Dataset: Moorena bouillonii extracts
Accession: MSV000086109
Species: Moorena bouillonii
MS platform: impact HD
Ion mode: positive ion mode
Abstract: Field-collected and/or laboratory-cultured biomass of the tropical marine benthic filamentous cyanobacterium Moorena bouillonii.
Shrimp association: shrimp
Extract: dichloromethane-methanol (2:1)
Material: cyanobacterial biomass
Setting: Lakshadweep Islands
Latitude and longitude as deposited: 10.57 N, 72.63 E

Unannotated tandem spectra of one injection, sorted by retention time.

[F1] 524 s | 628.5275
mz_array = [120.016, 290.235, 374.259, 375.263, 628.527];
intensity_array = [34, 30, 684, 157, 999];

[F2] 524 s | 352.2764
mz_array = [69.036, 98.030, 99.032, 116.044, 123.015, 140.081, 158.094, 163.127, 167.124, 179.049, 181.063, 279.108, 293.120, 310.338, 350.189, 350.231];
intensity_array = [40, 999, 79, 766, 76, 101, 90, 41, 41, 49, 46, 61, 135, 40, 75, 71];

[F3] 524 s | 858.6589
mz_array = [224.149, 262.127, 263.134, 376.206, 377.214, 463.337, 503.308, 504.308, 504.396, 582.287, 583.289, 590.432, 591.446, 616.394, 617.402, 618.472, 619.478, 620.473, 628.527, 745.578, 856.641, 858.658];
intensity_array = [24, 75, 12, 22, 15, 15, 27, 17, 12, 13, 20, 17, 11, 73, 23, 62, 25, 13, 28, 20, 20, 999];

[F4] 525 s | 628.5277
mz_array = [120.015, 290.234, 374.259, 375.262, 390.255, 628.527];
intensity_array = [26, 30, 704, 172, 23, 999];

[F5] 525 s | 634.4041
mz_array = [123.016, 156.115, 210.132, 224.147, 225.056, 239.074, 240.078, 352.164, 355.243, 366.182, 367.181, 375.265, 376.265, 377.272, 379.215, 479.269, 480.272, 630.535, 631.536, 632.524, 632.612, 634.403];
intensity_array = [28, 41, 39, 120, 125, 469, 58, 140, 23, 383, 63, 33, 48, 24, 31, 279, 81, 29, 154, 43, 21, 999];

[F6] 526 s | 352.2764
mz_array = [83.055, 98.030, 109.072, 111.091, 113.088, 116.044, 117.047, 121.073, 123.053, 140.084, 149.108, 158.095, 163.126, 251.068, 293.125, 295.143, 310.337];
intensity_array = [115, 807, 72, 49, 53, 999, 82, 62, 52, 173, 78, 124, 119, 53, 147, 72, 110];

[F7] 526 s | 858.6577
mz_array = [224.149, 262.130, 263.131, 374.262, 376.202, 463.328, 464.332, 503.308, 504.301, 504.398, 582.272, 583.289, 584.290, 590.432, 616.395, 617.398, 618.469, 619.484, 703.521, 745.568, 746.573, 858.659];
intensity_array = [31, 67, 20, 10, 57, 17, 8, 33, 12, 11, 11, 15, 9, 19, 60, 24, 25, 9, 16, 19, 15, 999];

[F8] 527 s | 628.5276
mz_array = [120.015, 290.235, 374.260, 375.263, 628.527];
intensity_array = [41, 37, 724, 175, 999];

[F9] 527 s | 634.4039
mz_array = [116.045, 124.994, 156.116, 210.133, 224.149, 225.056, 239.074, 240.077, 246.134, 352.165, 353.170, 366.182, 367.187, 375.264, 376.263, 377.271, 479.266, 480.273, 631.536, 632.498, 632.608, 634.404];
intensity_array = [36, 33, 30, 43, 132, 89, 381, 65, 56, 99, 27, 353, 53, 43, 43, 26, 211, 89, 125, 42, 32, 999];

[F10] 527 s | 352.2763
mz_array = [70.032, 83.054, 95.057, 98.031, 99.035, 107.055, 116.044, 117.048, 123.092, 140.083, 158.098, 179.089, 181.063, 217.068, 221.101, 235.078, 293.124, 293.167, 295.105, 310.334, 352.279];
intensity_array = [51, 80, 58, 891, 55, 51, 999, 60, 97, 45, 47, 51, 69, 45, 55, 73, 114, 46, 53, 58, 46];

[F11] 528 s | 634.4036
mz_array = [156.115, 210.132, 224.148, 225.058, 232.117, 239.074, 240.078, 246.132, 264.143, 352.163, 355.251, 366.182, 367.184, 376.264, 377.271, 479.269, 480.273, 630.538, 631.534, 632.553, 632.612, 634.403];
intensity_array = [42, 42, 124, 99, 24, 559, 48, 75, 43, 114, 29, 437, 105, 28, 25, 292, 82, 33, 140, 28, 40, 999];

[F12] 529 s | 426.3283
mz_array = [123.016, 177.065, 181.063, 195.078, 197.061, 221.104, 223.081, 235.115, 237.098, 255.102, 325.186, 367.210, 426.327];
intensity_array = [71, 49, 109, 61, 59, 49, 49, 52, 91, 73, 62, 58, 999];

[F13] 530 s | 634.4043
mz_array = [116.044, 124.994, 210.131, 224.148, 225.058, 239.073, 240.078, 246.133, 352.165, 353.167, 355.247, 366.182, 367.182, 374.258, 376.266, 479.268, 480.273, 631.540, 632.511, 632.549, 632.610, 634.404];
intensity_array = [23, 36, 42, 146, 114, 512, 64, 51, 112, 30, 29, 435, 96, 22, 34, 301, 55, 78, 28, 30, 26, 999];

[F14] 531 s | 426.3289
mz_array = [123.016, 180.057, 181.062, 184.114, 193.064, 197.058, 223.082, 235.117, 237.097, 253.125, 255.101, 367.207, 426.329];
intensity_array = [60, 46, 108, 41, 56, 56, 71, 62, 129, 53, 43, 46, 999];

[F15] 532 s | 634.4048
mz_array = [124.995, 156.115, 196.149, 210.132, 224.149, 225.057, 225.153, 239.075, 240.075, 246.132, 264.146, 352.165, 366.182, 367.184, 374.261, 376.268, 479.269, 480.273, 630.534, 631.542, 632.615, 634.405];
intensity_array = [19, 58, 20, 45, 132, 154, 18, 538, 44, 57, 20, 98, 408, 57, 19, 25, 253, 48, 18, 86, 28, 999];

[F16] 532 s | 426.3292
mz_array = [123.016, 163.052, 179.047, 181.061, 223.077, 237.093, 255.105, 291.142, 367.218, 423.232, 426.329];
intensity_array = [105, 60, 60, 57, 94, 127, 73, 53, 96, 66, 999];

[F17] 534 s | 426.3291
mz_array = [115.110, 123.016, 137.034, 163.052, 181.064, 183.038, 193.064, 237.095, 277.140, 367.212, 426.329];
intensity_array = [46, 83, 79, 61, 115, 50, 78, 148, 45, 105, 999];

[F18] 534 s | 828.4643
mz_array = [98.030, 116.043, 117.048, 138.030, 352.277, 353.277, 374.260, 375.263, 376.267, 420.264];
intensity_array = [49, 259, 38, 33, 140, 31, 999, 252, 39, 73];

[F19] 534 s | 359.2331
mz_array = [119.061, 359.232];
intensity_array = [61, 999];

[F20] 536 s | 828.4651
mz_array = [98.031, 116.043, 352.278, 374.259, 375.262, 392.275, 420.267];
intensity_array = [54, 224, 95, 999, 208, 48, 48];

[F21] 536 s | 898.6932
mz_array = [137.034, 246.130, 262.131, 376.203, 465.270, 489.285, 591.259, 602.380, 603.399, 605.236, 619.297, 623.275, 624.284, 625.281, 658.488, 672.516, 785.611, 898.688];
intensity_array = [14, 16, 36, 22, 15, 44, 41, 46, 14, 43, 18, 35, 15, 14, 14, 22, 26, 999];

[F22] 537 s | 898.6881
mz_array = [116.042, 262.124, 489.294, 541.234, 591.260, 592.264, 602.379, 605.242, 619.283, 623.251, 623.294, 659.516, 785.606, 786.605, 869.569, 898.689];
intensity_array = [16, 40, 26, 11, 29, 13, 45, 14, 21, 23, 33, 13, 32, 17, 11, 999];

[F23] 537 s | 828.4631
mz_array = [98.030, 116.044, 140.085, 352.277, 374.259, 375.262, 376.264, 420.266];
intensity_array = [56, 245, 43, 102, 999, 245, 32, 67];

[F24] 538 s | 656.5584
mz_array = [120.014, 177.067, 195.080, 209.061, 224.149, 237.093, 253.091, 283.247, 293.163, 295.138, 297.266, 311.285, 312.289, 351.169, 360.243, 361.245, 379.164, 400.271, 654.598, 654.691, 656.559];
intensity_array = [28, 21, 26, 21, 25, 33, 24, 37, 23, 20, 39, 48, 21, 28, 603, 116, 20, 21, 44, 41, 999];

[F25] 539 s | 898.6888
mz_array = [248.118, 262.128, 362.180, 374.262, 376.204, 479.268, 489.292, 531.243, 558.445, 563.264, 587.255, 591.261, 602.377, 603.390, 619.283, 623.279, 624.246, 672.526, 785.604, 786.612, 898.689];
intensity_array = [10, 46, 12, 14, 23, 9, 35, 12, 14, 9, 9, 29, 57, 18, 14, 23, 13, 16, 15, 18, 999];

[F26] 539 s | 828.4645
mz_array = [98.032, 116.044, 352.275, 374.259, 375.262, 376.268, 420.268];
intensity_array = [42, 265, 84, 999, 201, 37, 34];

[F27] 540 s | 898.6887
mz_array = [233.117, 248.112, 262.126, 352.165, 362.187, 376.204, 465.249, 489.290, 558.451, 587.261, 591.257, 602.380, 603.377, 605.252, 619.292, 623.248, 658.504, 672.519, 743.547, 785.610, 786.594, 898.690];
intensity_array = [8, 9, 53, 13, 11, 21, 15, 45, 10, 12, 22, 56, 14, 9, 8, 16, 10, 16, 8, 21, 14, 999];

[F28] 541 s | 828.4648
mz_array = [98.030, 116.042, 138.029, 352.276, 374.259, 375.261, 376.267, 420.266];
intensity_array = [72, 260, 36, 89, 999, 268, 30, 44];

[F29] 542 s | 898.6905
mz_array = [248.111, 262.129, 263.132, 352.168, 362.185, 376.200, 465.258, 466.256, 489.288, 490.296, 591.263, 602.378, 603.378, 619.287, 623.249, 658.509, 672.523, 743.550, 785.604, 786.605, 787.616, 898.689];
intensity_array = [11, 42, 9, 12, 18, 31, 9, 8, 33, 16, 12, 72, 33, 19, 10, 8, 14, 8, 29, 11, 10, 999];

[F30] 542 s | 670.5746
mz_array = [123.015, 167.048, 283.251, 284.254, 311.284, 312.292, 372.250, 374.259, 375.263, 668.563, 668.618, 670.576];
intensity_array = [16, 17, 136, 19, 134, 22, 21, 483, 93, 64, 59, 999];

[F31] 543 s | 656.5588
mz_array = [116.044, 120.018, 123.016, 181.063, 195.078, 197.059, 251.108, 276.222, 295.137, 297.268, 309.158, 313.116, 323.140, 351.167, 360.245, 361.246, 653.399, 653.534, 654.530, 654.602, 654.680, 656.558];
intensity_array = [29, 31, 54, 29, 24, 21, 22, 21, 26, 23, 25, 21, 22, 23, 597, 164, 30, 25, 53, 36, 24, 999];

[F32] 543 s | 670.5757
mz_array = [283.251, 311.284, 374.260, 375.264, 376.272, 668.561, 668.617, 670.576];
intensity_array = [84, 97, 483, 131, 16, 38, 29, 999];

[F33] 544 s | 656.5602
mz_array = [105.043, 120.015, 137.033, 138.026, 197.063, 276.218, 283.251, 311.289, 360.244, 361.246, 362.248, 370.325, 400.273, 653.346, 653.574, 654.545, 654.620, 654.700, 656.559];
intensity_array = [21, 26, 18, 19, 23, 31, 33, 17, 510, 150, 49, 18, 32, 16, 18, 29, 27, 23, 999];

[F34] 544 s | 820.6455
mz_array = [149.035, 290.236, 374.258, 375.265, 376.269, 469.364, 817.564, 818.610, 820.646];
intensity_array = [12, 17, 203, 66, 14, 20, 16, 15, 999];

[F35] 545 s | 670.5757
mz_array = [167.047, 283.251, 311.285, 374.260, 375.263, 376.266, 668.561, 668.619, 670.575];
intensity_array = [18, 44, 38, 483, 121, 15, 26, 21, 999];

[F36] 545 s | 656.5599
mz_array = [123.016, 179.085, 237.095, 263.188, 283.250, 311.284, 312.286, 329.151, 360.244, 361.250, 365.189, 374.258, 423.196, 653.572, 654.547, 654.600, 654.645, 656.559];
intensity_array = [21, 15, 16, 19, 28, 15, 16, 17, 488, 109, 17, 16, 17, 16, 32, 36, 23, 999];

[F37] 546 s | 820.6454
mz_array = [123.015, 279.106, 290.236, 374.258, 375.266, 376.273, 427.219, 469.363, 820.646];
intensity_array = [16, 15, 28, 249, 35, 17, 13, 37, 999];

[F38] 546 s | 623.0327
mz_array = [269.923, 269.986, 289.930, 291.926, 331.940, 351.957, 373.955, 393.964, 395.963, 413.969, 415.966, 416.952, 455.983, 457.977, 475.990, 477.985, 540.005, 541.010, 558.018, 559.023, 620.393, 623.030];
intensity_array = [44, 38, 50, 44, 81, 45, 40, 156, 42, 135, 137, 34, 154, 49, 165, 322, 999, 98, 266, 38, 37, 884];

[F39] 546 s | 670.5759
mz_array = [167.047, 283.252, 311.284, 374.260, 375.262, 670.576];
intensity_array = [15, 26, 26, 406, 101, 999];

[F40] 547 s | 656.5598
mz_array = [120.014, 360.244, 361.246, 362.246, 653.352, 654.537, 654.654, 656.557];
intensity_array = [24, 638, 119, 33, 24, 52, 49, 999];

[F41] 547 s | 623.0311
mz_array = [125.965, 269.925, 289.931, 291.930, 311.934, 329.948, 331.945, 351.953, 393.963, 413.972, 415.964, 416.947, 455.986, 457.979, 475.990, 477.986, 495.997, 540.005, 541.005, 558.012, 620.393, 623.033];
intensity_array = [74, 52, 48, 60, 51, 47, 88, 75, 152, 202, 107, 45, 186, 70, 189, 343, 49, 999, 109, 263, 68, 892];

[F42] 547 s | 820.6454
mz_array = [123.016, 189.027, 374.257, 375.263, 469.358, 470.379, 820.645];
intensity_array = [13, 12, 128, 54, 22, 12, 999];

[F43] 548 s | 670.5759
mz_array = [167.046, 283.252, 311.284, 374.260, 375.263, 376.264, 670.575];
intensity_array = [12, 13, 15, 390, 91, 13, 999];

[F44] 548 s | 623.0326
mz_array = [269.922, 291.927, 329.948, 331.941, 333.942, 351.953, 353.951, 373.954, 393.966, 395.961, 413.970, 415.966, 455.983, 457.978, 475.991, 477.986, 540.005, 541.007, 558.016, 620.383, 621.391, 623.031];
intensity_array = [37, 42, 45, 109, 37, 103, 42, 39, 221, 41, 112, 142, 143, 39, 169, 279, 880, 95, 242, 47, 40, 999];

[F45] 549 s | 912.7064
mz_array = [123.016, 224.147, 262.127, 376.203, 503.313, 547.235, 558.454, 579.253, 607.260, 616.389, 617.398, 639.277, 672.521, 673.523, 757.578, 799.625, 885.562, 910.682, 912.706];
intensity_array = [9, 9, 47, 22, 11, 8, 12, 16, 11, 29, 14, 18, 24, 15, 8, 15, 9, 9, 999];

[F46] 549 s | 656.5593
mz_array = [120.014, 123.017, 124.995, 175.015, 181.069, 191.013, 197.063, 276.217, 283.248, 311.283, 360.243, 361.246, 400.279, 653.345, 654.552, 654.694, 656.560];
intensity_array = [52, 22, 35, 24, 25, 25, 24, 62, 28, 41, 717, 196, 45, 25, 111, 27, 999];

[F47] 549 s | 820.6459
mz_array = [368.167, 374.256, 375.260, 469.360, 817.395, 820.645];
intensity_array = [14, 125, 49, 26, 15, 999];

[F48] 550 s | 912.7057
mz_array = [224.146, 239.073, 246.129, 262.128, 263.133, 366.178, 376.203, 377.204, 479.266, 503.310, 504.310, 558.450, 616.394, 617.400, 639.277, 644.482, 672.523, 673.522, 757.567, 799.619, 910.693, 912.706];
intensity_array = [13, 11, 7, 53, 10, 11, 45, 8, 14, 24, 7, 7, 61, 18, 7, 7, 17, 10, 10, 16, 6, 999];

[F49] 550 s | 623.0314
mz_array = [289.930, 291.926, 331.946, 333.939, 351.953, 393.963, 395.964, 413.970, 415.967, 455.983, 457.979, 475.993, 477.987, 478.980, 540.004, 541.008, 558.016, 559.018, 623.032];
intensity_array = [43, 39, 93, 62, 107, 158, 55, 122, 133, 165, 44, 128, 312, 44, 823, 96, 275, 38, 999];

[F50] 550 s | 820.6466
mz_array = [209.062, 217.029, 226.936, 290.236, 374.260, 375.264, 392.273, 447.303, 469.360, 817.426, 817.636, 820.648];
intensity_array = [16, 15, 36, 28, 176, 28, 17, 17, 28, 16, 15, 999];

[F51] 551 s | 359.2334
mz_array = [209.062, 359.232];
intensity_array = [70, 999];

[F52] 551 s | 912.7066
mz_array = [224.148, 262.129, 263.131, 366.178, 376.203, 474.283, 479.267, 503.308, 504.308, 558.453, 616.395, 617.397, 672.518, 799.623, 801.621, 910.683, 912.706];
intensity_array = [7, 53, 10, 6, 43, 6, 10, 23, 11, 10, 50, 13, 18, 17, 8, 6, 999];

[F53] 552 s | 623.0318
mz_array = [125.967, 287.938, 289.933, 291.928, 292.910, 331.943, 349.952, 351.953, 393.964, 395.960, 413.970, 415.967, 455.983, 457.987, 475.991, 477.986, 478.980, 540.004, 541.008, 558.015, 559.022, 623.033];
intensity_array = [36, 35, 70, 36, 38, 87, 41, 47, 148, 35, 96, 96, 126, 39, 154, 281, 45, 862, 95, 252, 47, 999];

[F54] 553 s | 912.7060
mz_array = [224.148, 239.074, 246.131, 262.128, 263.131, 366.184, 376.205, 479.264, 503.303, 504.308, 517.383, 558.445, 616.394, 617.396, 639.285, 672.520, 673.522, 799.623, 800.620, 912.705];
intensity_array = [15, 8, 7, 63, 8, 10, 42, 8, 34, 7, 6, 10, 42, 12, 8, 21, 8, 17, 10, 999];

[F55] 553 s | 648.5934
mz_array = [111.091, 139.090, 142.100, 156.115, 170.136, 173.000, 177.144, 184.150, 195.155, 197.061, 198.167, 212.185, 225.064, 226.201, 227.204, 268.251, 269.255, 504.514, 505.513, 546.558, 547.569, 646.649];
intensity_array = [58, 47, 122, 117, 113, 44, 106, 110, 48, 59, 90, 45, 54, 999, 200, 899, 145, 249, 102, 188, 67, 61];

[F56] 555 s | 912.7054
mz_array = [224.147, 239.073, 246.133, 262.127, 366.181, 376.202, 377.212, 377.228, 474.290, 479.275, 503.306, 504.311, 558.448, 616.394, 617.399, 672.518, 673.519, 674.533, 757.566, 799.620, 800.623, 912.705];
intensity_array = [14, 6, 5, 65, 9, 35, 5, 7, 5, 7, 31, 6, 12, 58, 16, 21, 11, 5, 7, 14, 11, 999];

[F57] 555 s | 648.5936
mz_array = [111.089, 125.108, 128.082, 142.100, 156.115, 170.132, 177.144, 198.166, 212.183, 219.195, 226.200, 227.204, 237.203, 268.249, 269.256, 504.513, 505.512, 546.557, 547.567, 645.559, 646.643];
intensity_array = [35, 35, 35, 76, 112, 45, 30, 80, 56, 58, 742, 99, 37, 999, 182, 176, 57, 200, 83, 45, 33];

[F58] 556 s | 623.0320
mz_array = [125.967, 269.924, 289.933, 311.937, 329.950, 331.944, 351.951, 353.947, 373.958, 393.965, 413.971, 415.967, 455.982, 457.983, 475.990, 477.987, 540.004, 541.006, 558.015, 623.032];
intensity_array = [43, 40, 61, 44, 44, 102, 103, 52, 46, 230, 110, 132, 172, 50, 160, 364, 936, 133, 346, 999];

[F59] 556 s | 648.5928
mz_array = [111.089, 142.098, 156.117, 163.129, 170.132, 177.145, 184.150, 198.168, 212.183, 219.195, 226.200, 227.203, 237.204, 268.250, 269.255, 370.289, 504.507, 505.514, 546.561, 547.560];
intensity_array = [58, 31, 66, 36, 38, 37, 74, 75, 100, 34, 597, 117, 31, 999, 181, 33, 101, 39, 188, 63];

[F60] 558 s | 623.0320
mz_array = [125.966, 287.937, 289.932, 290.916, 329.948, 331.945, 351.954, 353.950, 393.964, 395.958, 413.972, 415.966, 455.983, 457.980, 475.989, 477.986, 478.982, 540.004, 541.006, 558.015, 623.032];
intensity_array = [43, 45, 63, 44, 48, 148, 101, 46, 187, 42, 125, 134, 215, 67, 227, 357, 37, 923, 79, 276, 999];

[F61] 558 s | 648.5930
mz_array = [111.090, 128.081, 142.098, 156.116, 170.132, 177.142, 184.152, 198.167, 212.183, 219.194, 226.200, 227.205, 268.251, 269.254, 504.509, 505.520, 546.557, 547.556];
intensity_array = [44, 52, 89, 74, 50, 52, 55, 109, 91, 55, 471, 71, 999, 197, 101, 59, 173, 40];

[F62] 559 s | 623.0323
mz_array = [287.935, 289.933, 290.916, 331.944, 351.952, 352.935, 353.948, 393.964, 413.971, 415.969, 455.984, 457.979, 475.990, 477.986, 478.989, 540.004, 541.007, 558.015, 559.019, 623.033];
intensity_array = [39, 66, 44, 94, 65, 41, 69, 186, 137, 140, 213, 62, 225, 383, 39, 988, 110, 310, 40, 999];

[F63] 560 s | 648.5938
mz_array = [111.052, 111.089, 128.080, 142.100, 156.117, 170.133, 177.140, 184.150, 195.157, 198.168, 212.183, 219.195, 226.201, 227.204, 268.251, 269.253, 504.511, 505.515, 546.559, 547.558];
intensity_array = [40, 45, 47, 56, 88, 77, 33, 71, 59, 102, 62, 39, 483, 91, 999, 137, 73, 51, 149, 71];
